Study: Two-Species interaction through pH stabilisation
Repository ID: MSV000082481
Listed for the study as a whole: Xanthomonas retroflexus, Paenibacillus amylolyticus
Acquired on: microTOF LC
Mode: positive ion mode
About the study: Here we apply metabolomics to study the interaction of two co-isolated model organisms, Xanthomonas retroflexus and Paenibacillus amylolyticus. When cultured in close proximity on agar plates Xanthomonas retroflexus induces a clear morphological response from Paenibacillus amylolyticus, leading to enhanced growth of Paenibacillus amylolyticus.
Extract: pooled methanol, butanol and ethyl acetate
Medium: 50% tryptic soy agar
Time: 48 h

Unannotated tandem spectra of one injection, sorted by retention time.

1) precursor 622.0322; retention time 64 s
622.0304=999
558.0201=59
540.0081=183
477.9908=44
475.9977=34
455.9877=38
415.9776=30
413.9828=24
393.9745=40
289.9519=46

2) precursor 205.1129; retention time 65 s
170.0764=251
146.0786=578
144.0981=342
143.0912=708
142.0842=340
132.1009=227
130.0840=298
118.0861=999
117.0805=318
115.0758=405

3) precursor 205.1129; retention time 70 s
170.0766=214
146.0783=502
144.0979=370
143.0913=793
142.0831=355
132.0992=266
130.0861=241
118.0861=999
117.0801=314
115.0753=548

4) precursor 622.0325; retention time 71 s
622.0306=999
558.0192=56
540.0087=134
477.9906=58
475.9981=75
455.9887=33
415.9782=27
413.9843=34
393.9755=38
331.9625=36

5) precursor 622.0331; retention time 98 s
622.0306=999
558.0170=77
540.0081=228
477.9921=68
475.9952=54
455.9925=50
393.9749=61
351.9649=31
331.9640=39
289.9594=28

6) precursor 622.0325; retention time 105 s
622.0310=999
558.0205=57
540.0079=161
477.9881=63
475.9937=32
455.9922=36
415.9799=30
393.9797=53
351.9663=24
331.9638=32

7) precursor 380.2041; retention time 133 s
375.1873=401
316.1866=129
315.1873=493
273.1491=158
272.1471=999
255.1217=195
227.1271=187
213.1004=155
183.1415=150
130.0691=229

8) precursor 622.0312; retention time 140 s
622.0313=999
558.0140=41
540.0098=176
477.9922=50
475.9951=38
455.9875=41
415.9778=31
393.9767=48
331.9609=27
286.1466=31

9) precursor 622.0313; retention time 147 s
622.0312=999
558.0185=75
540.0077=173
477.9912=63
475.9964=38
455.9949=52
413.9827=35
393.9761=52
331.9623=38
244.1439=31

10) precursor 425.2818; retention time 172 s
215.1532=173
212.1635=127
211.1591=999
198.1464=82
197.1442=449
183.1637=489
170.1511=78
169.1512=479
155.1033=75
116.0916=102

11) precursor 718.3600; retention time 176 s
488.2534=56
342.1935=154
341.1909=999
245.1407=141
244.1416=509
231.1279=121
203.1353=119
187.1234=46
171.0945=75
147.0930=49

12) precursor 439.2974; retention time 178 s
327.2189=121
326.2164=545
230.1705=130
229.1682=999
212.1589=25
211.1589=156
195.1256=26
183.1656=156
126.0757=24
98.0824=30

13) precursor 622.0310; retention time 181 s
622.0344=999
558.0210=60
540.0125=173
477.9947=59
475.9958=57
455.9927=48
413.9789=37
393.9782=78
289.9519=40
171.0932=36

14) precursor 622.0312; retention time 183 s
622.0321=999
558.0179=44
540.0082=183
477.9948=50
475.9973=42
455.9913=36
413.9806=45
393.9766=40
331.9632=33
171.0934=41

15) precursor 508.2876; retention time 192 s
365.2241=291
337.2310=520
252.1459=246
244.1792=446
233.1396=206
229.1679=999
217.1465=334
183.1640=210
155.0993=323
136.0949=501

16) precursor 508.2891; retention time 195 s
365.2238=559
337.2306=999
252.1463=388
245.1459=308
244.1770=810
229.1666=628
217.1472=660
183.1650=349
155.0986=619
136.0943=491

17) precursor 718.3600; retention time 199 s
488.2538=54
342.1937=159
341.1908=999
324.1625=33
245.1425=112
244.1424=465
231.1294=100
217.1462=40
203.1367=102
147.0949=49

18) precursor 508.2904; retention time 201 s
365.2264=571
337.2317=999
252.1476=317
244.1784=921
240.1827=215
233.1423=261
217.1481=575
183.1660=385
155.1001=499
136.0953=349

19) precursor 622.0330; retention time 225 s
622.0298=999
558.0163=65
540.0087=225
477.9939=71
475.9995=55
455.9958=30
413.9803=30
393.9763=47
331.9642=44
318.1837=37

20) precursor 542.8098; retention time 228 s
361.2029=113
360.1973=578
331.1686=122
298.1857=168
296.2077=263
264.1540=221
263.1497=999
230.1280=312
197.1434=299
169.1492=140

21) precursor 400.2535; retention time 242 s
311.1881=392
249.1128=227
217.1483=203
214.1422=999
197.1185=443
186.1494=259
183.1622=186
169.1260=444
155.0975=193
112.1092=173

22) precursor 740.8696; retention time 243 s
714.3815=84
326.1811=95
264.1511=212
263.1495=999
261.1072=78
245.1408=110
233.1099=163
226.1674=276
217.1459=307
185.1080=135

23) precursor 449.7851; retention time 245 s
441.2280=117
431.2617=287
430.2612=999
413.2343=272
214.1438=254
197.1184=209
183.1656=130
169.1252=220
155.1000=129
112.1090=118

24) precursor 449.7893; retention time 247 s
441.2250=152
431.2613=224
430.2592=999
413.2349=273
214.1427=257
197.1178=214
183.1634=93
169.1253=225
155.0993=111
112.1084=111

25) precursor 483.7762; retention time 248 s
409.2124=237
395.2692=274
381.2197=252
360.1967=469
310.1493=257
296.2054=833
264.1519=217
263.1499=999
197.1440=489
169.1488=404

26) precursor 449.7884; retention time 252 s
441.2287=135
431.2649=233
430.2630=999
413.2362=229
311.1927=87
214.1462=219
197.1187=180
183.1659=82
169.1269=196
112.1084=102

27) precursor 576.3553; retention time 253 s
410.2598=301
405.2387=552
404.7341=999
391.2379=384
390.7370=942
356.7131=275
342.2146=700
231.1828=475
183.1667=283
155.1006=272

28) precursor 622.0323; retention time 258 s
622.0312=999
558.0152=67
540.0073=229
477.9918=88
475.9940=48
415.9775=47
393.9753=66
351.9651=28
331.9640=30
289.9542=37

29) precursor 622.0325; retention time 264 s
622.0304=999
558.0137=50
540.0085=187
477.9891=80
475.9946=47
455.9918=31
413.9806=32
393.9752=74
351.9682=40
331.9629=33

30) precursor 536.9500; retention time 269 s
389.2015=173
326.1800=158
263.1487=999
258.1553=142
245.1421=166
240.1458=172
226.1657=500
217.1470=296
169.1507=199
129.1235=201

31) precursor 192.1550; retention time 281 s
192.1542=131
120.0714=87
119.0700=999
118.0867=75
109.0850=31
92.0800=66
91.0769=917

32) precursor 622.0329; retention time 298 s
622.0285=999
558.0142=51
540.0082=179
477.9928=65
475.9963=55
455.9901=33
413.9836=38
393.9769=44
351.9622=30
331.9634=32

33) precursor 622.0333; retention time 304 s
622.0293=999
558.0127=50
540.0081=195
477.9920=66
455.9892=30
415.9731=27
413.9794=44
393.9744=63
331.9626=50
287.9573=27

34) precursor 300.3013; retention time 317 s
300.2997=999
186.2382=108
160.1510=63
142.1392=41

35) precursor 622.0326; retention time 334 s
622.0291=999
558.0140=52
540.0060=189
477.9939=68
475.9940=44
455.9931=43
415.9711=39
413.9775=32
393.9769=60
289.9528=32

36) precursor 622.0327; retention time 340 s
622.0291=999
558.0166=61
540.0056=138
477.9868=66
475.9969=44
455.9874=51
415.9796=29
413.9806=35
393.9739=61
331.9649=32

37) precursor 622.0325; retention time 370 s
622.0302=999
558.0134=41
540.0100=150
477.9908=69
475.9960=56
455.9947=33
413.9778=33
393.9752=56
331.9623=29
329.9630=22

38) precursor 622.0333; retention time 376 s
622.0323=999
558.0167=45
540.0100=165
477.9933=85
475.9947=30
455.9923=47
413.9775=40
393.9794=46
351.9677=31
331.9630=42

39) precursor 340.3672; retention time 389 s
340.3636=999
200.2165=122
186.2378=110
184.2245=15

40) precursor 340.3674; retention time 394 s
340.3642=999
201.2122=17
200.2152=140
187.2379=30
186.2375=120
184.2248=25

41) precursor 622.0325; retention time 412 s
622.0310=999
558.0139=72
541.0074=29
540.0103=200
477.9921=83
475.9978=33
455.9889=49
393.9706=37
331.9628=31
289.9550=30

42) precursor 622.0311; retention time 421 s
622.0296=999
558.0172=62
540.0097=178
477.9936=60
475.9901=63
455.9882=34
393.9735=51
351.9648=28
331.9633=29
247.9418=27

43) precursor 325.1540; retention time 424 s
233.0720=260
224.0911=173
223.0885=675
205.0814=863
195.0954=999
194.0885=215
179.0998=371
178.0930=524
177.0857=473
167.1011=913

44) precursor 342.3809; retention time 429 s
342.3799=999
340.3650=38
202.2281=19
187.2387=21
186.2373=97
184.2197=44
156.1636=30
155.1599=185
113.1174=21
95.1067=12

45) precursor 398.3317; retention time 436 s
398.3292=100
353.3339=212
352.3273=999
212.1423=52
184.1481=241
166.1388=46
156.0852=37
138.1470=116
128.0928=51
98.0835=62

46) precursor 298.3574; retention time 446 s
298.3559=999
186.2384=108
158.2071=94

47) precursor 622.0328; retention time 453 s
622.0300=999
558.0141=69
540.0088=162
477.9874=63
475.9937=54
455.9950=34
415.9790=34
413.9804=34
393.9752=56
331.9641=38

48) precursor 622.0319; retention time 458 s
622.0295=999
558.0143=67
540.0071=199
477.9917=80
475.9940=47
455.9883=29
415.9767=36
393.9762=52
351.9669=38
331.9623=29

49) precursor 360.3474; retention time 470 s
360.3440=250
326.3750=21
325.3730=188
324.3704=999
186.2369=66
184.2210=82

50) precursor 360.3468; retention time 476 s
360.3444=519
326.3771=26
325.3737=204
324.3699=999
186.2375=76
184.2223=70

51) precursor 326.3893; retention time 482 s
326.3880=999
187.2401=33
186.2374=230
184.2207=20

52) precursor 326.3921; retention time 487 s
326.3893=999
187.2404=24
186.2383=165
184.2221=19

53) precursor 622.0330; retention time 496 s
622.0289=999
620.4504=33
619.4351=53
558.0161=59
540.0067=183
477.9897=67
475.9968=46
455.9863=45
393.9778=37
331.9582=33

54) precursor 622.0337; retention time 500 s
622.0327=999
619.4382=39
558.0192=66
540.0098=177
477.9957=49
475.9978=50
455.9948=30
415.9740=24
393.9782=39
331.9618=26

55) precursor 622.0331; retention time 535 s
622.0297=999
619.1193=36
603.0964=44
558.0118=54
540.0100=145
477.9933=67
475.9922=58
413.9773=48
393.9748=39
331.9593=36

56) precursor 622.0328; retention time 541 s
622.0299=999
558.0153=58
540.0080=221
477.9966=57
475.9994=38
455.9864=44
393.9781=41
351.9637=26
331.9572=40
289.9585=26

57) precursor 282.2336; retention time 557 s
282.2321=999
224.1573=9
212.1517=14
211.1482=136
210.1421=89
170.1122=9
169.1046=8
135.1199=50
134.1160=355
106.0863=19

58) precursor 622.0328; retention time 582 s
622.0317=999
558.0172=73
540.0105=197
477.9982=75
475.9971=36
455.9894=38
393.9792=48
331.9646=31
287.9568=33

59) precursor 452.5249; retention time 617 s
452.5217=999
313.3728=26
312.3703=125
311.3634=8
310.3542=23
184.2225=40
172.2223=15

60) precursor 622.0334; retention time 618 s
622.0294=999
558.0142=52
540.0071=199
477.9928=82
475.9929=41
455.9909=65
393.9727=51
373.9755=28
351.9613=39
333.9527=33

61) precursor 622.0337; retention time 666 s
622.0307=999
540.0064=214
475.9981=101
455.9886=55
351.9711=57

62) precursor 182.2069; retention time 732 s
182.2057=999
166.1149=150
150.1449=306
145.0002=108
132.1209=64
125.1053=61
124.1079=569
123.9842=64
123.1119=62
121.9869=125

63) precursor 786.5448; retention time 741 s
608.3962=89
607.3945=226
552.3341=111
551.3304=277
496.2699=120
495.2675=330
439.2069=114
125.1052=91
124.1079=999
123.1116=112

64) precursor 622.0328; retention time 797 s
622.0298=999
558.0209=43
540.0035=196
477.9909=84
475.9933=54
455.9944=52
415.9761=30
393.9765=61
351.9673=31
331.9616=46

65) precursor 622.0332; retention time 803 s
622.0304=999
558.0206=54
540.0067=170
477.9905=52
475.9962=57
455.9914=41
415.9745=29
413.9793=35
393.9751=48
289.9519=32

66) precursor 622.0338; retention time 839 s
622.0342=999
558.0220=58
540.0106=199
477.9941=67
475.9990=40
455.9953=43
415.9801=30
413.9876=38
393.9793=58
287.9580=23
